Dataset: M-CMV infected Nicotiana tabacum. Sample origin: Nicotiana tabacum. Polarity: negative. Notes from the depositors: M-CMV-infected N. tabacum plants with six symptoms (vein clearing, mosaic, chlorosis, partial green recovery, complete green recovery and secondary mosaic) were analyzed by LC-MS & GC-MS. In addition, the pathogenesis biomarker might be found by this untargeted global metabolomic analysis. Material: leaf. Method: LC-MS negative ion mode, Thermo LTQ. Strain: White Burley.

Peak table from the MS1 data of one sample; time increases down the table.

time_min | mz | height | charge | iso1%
5.53 | 645.8 | 2.2e4 | - | -
5.53 | 830.1 | 1.9e4 | - | -
5.53 | 910.6 | 1.1e4 | 1 | 37
5.53 | 267.4 | 8.7e3 | 1 | 24
5.53 | 691.5 | 8.4e3 | 1 | 53
5.53 | 886.5 | 7.2e3 | - | -
5.53 | 709.6 | 6.1e3 | - | -
5.53 | 731.7 | 6.0e3 | - | -
5.54 | 923.0 | 3.1e4 | - | -
5.54 | 873.6 | 2.1e4 | - | -
5.54 | 406.6 | 1.5e4 | 1 | 22
5.54 | 392.6 | 9.7e3 | - | -
5.54 | 506.7 | 8.8e3 | 1 | 49
5.55 | 483.4 | 3.8e4 | 1 | 26
5.55 | 409.4 | 2.4e4 | - | -
5.55 | 489.3 | 2.0e4 | - | -
5.55 | 461.5 | 1.0e4 | 1 | 22
5.55 | 381.4 | 7.3e3 | - | -
5.56 | 286.5 | 7.7e4 | 1 | 18
5.56 | 675.3 | 6.6e4 | 1 | 30
5.56 | 285.5 | 2.0e4 | - | -
5.56 | 953.5 | 6.0e3 | - | -
5.56 | 184.1 | 1.1e4 | - | -
5.57 | 179.0 | 4.5e4 | - | -
5.57 | 918.4 | 2.4e4 | 1 | 73
5.57 | 301.2 | 2.2e4 | - | -
5.57 | 804.8 | 1.7e4 | 1 | 50
5.57 | 396.4 | 1.4e4 | - | -
5.57 | 803.7 | 9.2e3 | - | -
5.57 | 818.1 | 7.2e3 | - | -
5.58 | 255.3 | 2.4e6 | 1 | 17
5.58 | 473.4 | 4.5e5 | 1 | 30
5.58 | 534.9 | 1.6e5 | 1 | 30
5.58 | 112.0 | 3.9e4 | - | -
5.58 | 876.6 | 9.6e3 | 1 | 57
5.58 | 917.6 | 9.1e3 | - | -
5.58 | 818.9 | 7.8e3 | - | -
5.58 | 509.4 | 6.0e3 | - | -
5.58 | 841.7 | 1.8e4 | 1 | 56
5.58 | 915.5 | 1.6e4 | - | -
5.58 | 816.4 | 1.0e4 | - | -
5.59 | 513.3 | 1.7e4 | - | -
5.60 | 476.5 | 9.4e3 | - | -
5.61 | 495.5 | 1.1e4 | - | -
5.61 | 352.5 | 6.9e3 | - | -
5.61 | 423.5 | 6.7e3 | 1 | 22
5.61 | 281.3 | 2.2e5 | 1 | 19
5.61 | 831.7 | 1.4e5 | 1 | 49
5.61 | 254.6 | 1.9e4 | - | -
5.61 | 592.2 | 9.5e3 | 1 | 45
5.61 | 873.1 | 9.5e3 | - | -
5.61 | 578.2 | 7.6e3 | - | -
5.62 | 886.5 | 6.9e3 | - | -
5.63 | 677.5 | 9.8e3 | 1 | 50
5.63 | 687.6 | 9.5e3 | 1 | 54
5.63 | 953.5 | 8.4e3 | 1 | 77
5.63 | 916.5 | 7.4e3 | - | -
5.63 | 707.6 | 7.3e3 | 1 | 60
5.64 | 513.3 | 2.0e4 | 1 | 42
5.64 | 751.6 | 7.2e3 | - | -
5.64 | 367.5 | 7.1e3 | 1 | 33
5.64 | 263.3 | 6.4e3 | - | -
5.65 | 349.1 | 6.1e4 | 1 | 19
5.65 | 302.7 | 1.7e4 | 1 | 24
5.65 | 299.4 | 7.2e3 | - | -
5.65 | 301.6 | 6.5e3 | - | -
5.66 | 936.9 | 1.1e5 | - | -
5.66 | 476.5 | 2.0e4 | 1 | 35
5.66 | 887.2 | 1.8e4 | - | -
5.66 | 219.2 | 9.8e4 | 1 | 15
5.67 | 411.2 | 1.8e4 | - | -
5.67 | 380.1 | 9.6e3 | - | -
5.67 | 348.6 | 9.6e3 | - | -
5.68 | 336.5 | 1.1e5 | 1 | 27
5.68 | 412.0 | 6.2e4 | 1 | 28
5.68 | 269.4 | 4.5e4 | 1 | 16
5.68 | 380.3 | 8.9e3 | - | -
5.68 | 817.0 | 8.4e3 | - | -
5.68 | 677.5 | 7.0e3 | - | -
5.68 | 398.1 | 3.3e4 | 1 | 32
5.69 | 937.6 | 6.2e5 | 1 | 75
5.69 | 400.2 | 5.9e4 | - | -
5.69 | 594.1 | 1.1e4 | 1 | 57
5.69 | 295.5 | 8.3e3 | - | -
5.69 | 379.5 | 7.9e3 | - | -
5.70 | 392.9 | 1.0e4 | - | -
5.70 | 817.5 | 7.3e3 | - | -
5.71 | 773.3 | 3.5e5 | 1 | 48
5.71 | 772.7 | 3.3e4 | - | -
5.71 | 839.7 | 1.4e4 | 1 | 61
5.71 | 418.7 | 9.0e3 | - | -
5.71 | 661.8 | 6.3e3 | - | -
5.71 | 857.2 | 6.6e3 | - | -
5.73 | 857.8 | 9.1e3 | 1 | 41
5.73 | 460.6 | 6.5e3 | - | -
5.74 | 711.0 | 3.5e4 | 1 | 36
5.74 | 339.5 | 1.6e4 | 1 | 21
5.76 | 233.3 | 6.4e3 | - | -
5.76 | 764.7 | 1.6e4 | 1 | 48
5.76 | 675.0 | 1.4e4 | - | -
5.76 | 663.7 | 1.1e4 | - | -
5.76 | 580.3 | 9.8e3 | 1 | 40
5.76 | 650.7 | 7.5e3 | - | -
5.76 | 315.4 | 6.8e3 | - | -
5.76 | 877.8 | 6.8e3 | 1 | 52
5.76 | 595.4 | 6.1e3 | - | -
5.77 | 318.7 | 2.5e6 | 1 | 18
5.77 | 317.7 | 8.0e5 | - | -
5.77 | 637.5 | 1.3e5 | 1 | 40
5.77 | 636.6 | 6.4e4 | - | -
5.77 | 676.4 | 5.4e4 | 1 | 39
5.77 | 635.7 | 2.2e4 | - | -
5.77 | 664.5 | 2.1e4 | 1 | 30
5.78 | 743.6 | 6.2e4 | - | -
5.78 | 791.7 | 2.4e4 | 1 | 37
5.78 | 675.7 | 2.4e4 | - | -
5.78 | 452.5 | 1.8e4 | 1 | 21
5.78 | 405.5 | 1.8e4 | - | -
5.78 | 352.5 | 8.4e3 | - | -
5.78 | 856.0 | 8.2e3 | - | -
5.78 | 662.8 | 6.8e3 | - | -
5.78 | 923.6 | 3.2e4 | - | -
5.78 | 819.7 | 2.4e4 | 1 | 58
5.78 | 518.6 | 1.1e4 | - | -
5.78 | 373.3 | 9.5e3 | - | -
5.78 | 922.7 | 8.0e3 | - | -
5.79 | 559.6 | 8.3e4 | - | -
5.79 | 760.7 | 2.8e4 | - | -
5.79 | 562.7 | 7.1e3 | - | -
5.80 | 719.7 | 1.2e4 | 1 | 45
5.80 | 395.1 | 1.2e4 | - | -
5.80 | 459.6 | 1.2e4 | - | -
5.80 | 432.6 | 8.5e3 | - | -
5.80 | 731.6 | 7.4e3 | 1 | 66
5.80 | 350.7 | 6.9e3 | - | -
5.80 | 411.7 | 6.3e3 | - | -
5.80 | 283.4 | 2.6e6 | 1 | 18
5.80 | 445.5 | 1.9e5 | 1 | 38
5.80 | 641.2 | 1.2e5 | 1 | 41
5.80 | 567.1 | 1.2e5 | - | -
5.80 | 640.5 | 2.6e4 | - | -
5.80 | 634.8 | 2.3e4 | - | -
5.80 | 399.3 | 1.5e4 | - | -
5.80 | 565.9 | 1.1e4 | - | -
5.80 | 729.4 | 9.2e3 | 1 | 60
5.80 | 842.4 | 7.4e3 | - | -
5.80 | 336.5 | 7.4e3 | - | -
5.80 | 843.4 | 6.9e3 | - | -
5.80 | 777.4 | 6.7e3 | 1 | 16
5.80 | 314.2 | 6.3e3 | - | -
5.81 | 874.7 | 2.1e4 | - | -
5.81 | 629.3 | 1.6e4 | - | -
5.81 | 761.7 | 1.5e4 | - | -
5.81 | 789.0 | 1.3e4 | - | -
5.81 | 681.5 | 1.2e4 | 1 | 57
5.81 | 856.4 | 6.8e3 | - | -
5.82 | 345.4 | 4.6e5 | 1 | 28
5.82 | 301.1 | 4.7e4 | 1 | 20
5.82 | 227.3 | 3.4e4 | 1 | 18
5.82 | 561.7 | 2.0e4 | - | -
5.82 | 519.6 | 6.9e3 | - | -
5.82 | 506.3 | 6.2e3 | 1 | 45
5.83 | 403.4 | 1.8e5 | - | -
5.83 | 829.7 | 9.4e3 | - | -
5.83 | 385.1 | 9.4e3 | - | -
5.83 | 830.9 | 8.5e3 | - | -
5.83 | 399.9 | 3.8e5 | - | -
5.83 | 759.7 | 4.9e4 | - | -
5.83 | 789.6 | 3.3e4 | 1 | 58
5.83 | 690.3 | 1.5e4 | - | -
5.83 | 702.9 | 1.4e4 | - | -
5.83 | 136.0 | 1.3e4 | - | -
5.83 | 428.5 | 1.0e4 | - | -
5.83 | 712.7 | 9.7e3 | - | -
5.83 | 834.6 | 7.8e3 | - | -
5.83 | 672.3 | 7.2e3 | - | -
5.83 | 421.4 | 6.3e3 | - | -
5.84 | 397.8 | 1.4e4 | - | -
5.84 | 167.1 | 1.4e4 | - | -
5.84 | 448.6 | 1.2e4 | - | -
5.84 | 430.6 | 8.0e3 | - | -
5.84 | 918.9 | 6.2e3 | 1 | 57
5.85 | 400.9 | 4.0e6 | 1 | 15
5.85 | 357.1 | 2.0e6 | 1 | 23
5.85 | 715.2 | 7.4e5 | 1 | 46
5.85 | 356.5 | 4.2e5 | - | -
5.85 | 432.7 | 7.1e4 | 1 | 25
5.85 | 418.7 | 4.2e4 | - | -
5.85 | 393.2 | 1.8e4 | - | -
5.85 | 354.6 | 1.4e4 | - | -
5.85 | 428.9 | 1.3e4 | - | -
5.85 | 396.7 | 1.1e4 | - | -
5.85 | 395.5 | 9.2e3 | - | -
5.85 | 416.8 | 8.9e3 | - | -
5.85 | 137.1 | 7.9e3 | - | -
5.85 | 802.2 | 6.5e3 | - | -
5.85 | 135.0 | 2.8e5 | - | -
5.85 | 91.0 | 2.1e5 | 1 | 7
5.85 | 398.6 | 5.3e4 | - | -
5.85 | 375.2 | 2.9e4 | 1 | 24
5.85 | 703.3 | 2.7e4 | 1 | 36
5.85 | 419.8 | 2.1e4 | 1 | 29
5.85 | 671.2 | 2.0e4 | - | -
5.85 | 713.8 | 2.0e4 | - | -
5.85 | 417.5 | 1.8e4 | - | -
5.85 | 803.0 | 1.5e4 | 1 | 46
5.85 | 916.8 | 1.4e4 | - | -
5.85 | 875.7 | 1.2e4 | - | -
5.85 | 685.6 | 8.8e3 | - | -
5.85 | 828.6 | 6.4e3 | - | -
5.86 | 714.6 | 7.6e4 | - | -
5.86 | 431.5 | 4.1e4 | - | -
5.86 | 689.2 | 2.2e4 | - | -
5.86 | 917.1 | 1.4e4 | - | -
5.86 | 886.8 | 1.1e4 | - | -
5.86 | 762.8 | 8.5e3 | - | -
5.86 | 429.9 | 6.8e3 | - | -
5.87 | 372.9 | 8.3e3 | - | -
5.88 | 745.3 | 7.8e5 | 1 | 42
5.88 | 788.6 | 3.2e4 | - | -
5.88 | 808.2 | 6.7e3 | 1 | 60
5.88 | 647.8 | 1.6e4 | - | -
5.88 | 459.6 | 1.1e4 | - | -
5.88 | 485.3 | 8.2e3 | - | -
5.89 | 513.3 | 4.3e4 | 1 | 36
5.89 | 562.7 | 6.5e3 | - | -
5.90 | 923.7 | 1.3e4 | - | -
5.90 | 660.8 | 1.3e4 | - | -
5.90 | 373.4 | 8.3e3 | - | -
5.90 | 560.7 | 3.8e4 | - | -
5.90 | 620.7 | 1.6e4 | 1 | 49
5.90 | 648.8 | 1.5e4 | 1 | 49
5.90 | 297.4 | 1.1e4 | 1 | 20
5.90 | 128.0 | 6.0e3 | - | -
5.91 | 646.8 | 2.8e4 | - | -
5.91 | 517.6 | 2.2e4 | 1 | 46
5.92 | 172.3 | 9.0e3 | - | -
5.93 | 480.5 | 1.5e5 | 1 | 35
5.93 | 542.0 | 4.5e4 | 1 | 36
5.93 | 570.2 | 1.5e4 | 1 | 26
5.93 | 254.6 | 1.0e4 | - | -
5.93 | 540.9 | 7.4e3 | - | -
5.93 | 555.9 | 1.4e4 | 1 | 25
5.93 | 353.2 | 1.0e4 | - | -
5.93 | 773.6 | 7.6e3 | - | -
5.93 | 505.8 | 6.1e3 | - | -
5.94 | 909.4 | 1.7e4 | 1 | 52
5.94 | 396.5 | 1.1e4 | - | -
5.94 | 95.0 | 9.7e3 | - | -
5.96 | 392.8 | 6.4e3 | - | -
5.96 | 709.5 | 7.0e3 | - | -
5.96 | 753.4 | 6.5e3 | - | -
5.96 | 506.4 | 6.4e3 | - | -
5.97 | 669.5 | 3.2e4 | 1 | 43
5.97 | 334.5 | 5.9e3 | 1 | 34
5.98 | 773.7 | 8.5e3 | - | -
5.99 | 873.6 | 3.2e4 | - | -
5.99 | 887.2 | 2.7e4 | - | -
6.00 | 396.7 | 2.1e4 | 1 | 22
6.00 | 353.1 | 1.2e4 | - | -
6.01 | 173.0 | 2.9e4 | 1 | 7
6.01 | 383.4 | 1.0e4 | 1 | 42
6.01 | 736.6 | 7.4e3 | - | -
6.02 | 888.2 | 1.4e4 | - | -
6.04 | 907.4 | 1.3e4 | 1 | 46
6.06 | 506.7 | 6.1e3 | - | -
6.08 | 837.6 | 1.9e5 | 1 | 48
6.08 | 695.5 | 6.1e4 | 1 | 40
6.08 | 759.1 | 7.0e3 | - | -
6.09 | 506.5 | 8.2e3 | - | -
6.10 | 743.6 | 1.2e5 | 1 | 42
6.11 | 721.7 | 1.4e4 | 1 | 42
6.12 | 356.6 | 7.8e3 | - | -
6.13 | 372.9 | 1.9e5 | 1 | 24
6.13 | 329.1 | 1.1e5 | 1 | 19
6.14 | 328.4 | 1.6e4 | - | -
6.15 | 311.4 | 3.7e4 | 1 | 21
6.17 | 872.9 | 7.4e3 | - | -
6.17 | 693.5 | 1.7e4 | 1 | 48
6.18 | 741.6 | 3.7e4 | 1 | 41
6.19 | 280.4 | 8.0e3 | - | -
6.19 | 737.7 | 6.7e3 | 1 | 51
6.20 | 886.7 | 9.3e3 | - | -
6.20 | 922.9 | 8.9e3 | - | -
6.21 | 891.5 | 8.0e3 | - | -
6.21 | 752.9 | 6.5e3 | - | -
6.22 | 817.7 | 3.2e5 | 1 | 45
6.22 | 658.5 | 4.3e4 | - | -
6.22 | 923.6 | 3.1e4 | 1 | 76
6.22 | 391.2 | 1.4e4 | - | -
6.22 | 643.1 | 8.9e3 | 1 | 34
6.22 | 774.8 | 8.5e3 | 1 | 47
6.22 | 166.0 | 7.4e3 | - | -
6.22 | 369.4 | 6.7e3 | - | -
6.22 | 106.2 | 6.4e3 | - | -
6.22 | 372.9 | 2.2e6 | 1 | 15
6.22 | 329.1 | 1.3e6 | 1 | 21
6.22 | 255.4 | 6.3e5 | 1 | 18
6.22 | 328.5 | 2.0e5 | - | -
6.22 | 135.0 | 1.5e5 | 1 | 5
6.22 | 90.9 | 1.3e5 | - | -
6.22 | 660.2 | 1.0e5 | - | -
6.22 | 371.3 | 5.6e4 | - | -
6.22 | 404.5 | 4.7e4 | - | -
6.22 | 390.4 | 2.3e4 | - | -
6.22 | 675.0 | 1.7e4 | 1 | 33
6.22 | 889.2 | 1.5e4 | 1 | 36
6.22 | 662.2 | 1.2e4 | 1 | 26
6.22 | 913.4 | 1.0e4 | 1 | 67
6.22 | 376.0 | 8.5e3 | 1 | 19
6.22 | 392.1 | 6.5e3 | - | -
6.23 | 753.3 | 1.0e4 | 1 | 55
6.23 | 167.1 | 8.1e3 | - | -
6.24 | 936.6 | 6.9e3 | - | -
6.25 | 815.7 | 8.0e4 | 1 | 69
6.25 | 787.7 | 6.6e3 | - | -
6.30 | 144.9 | 4.4e4 | - | -
6.31 | 228.8 | 7.2e3 | - | -
6.36 | 146.0 | 6.7e3 | - | -
6.42 | 133.0 | 7.0e3 | - | -
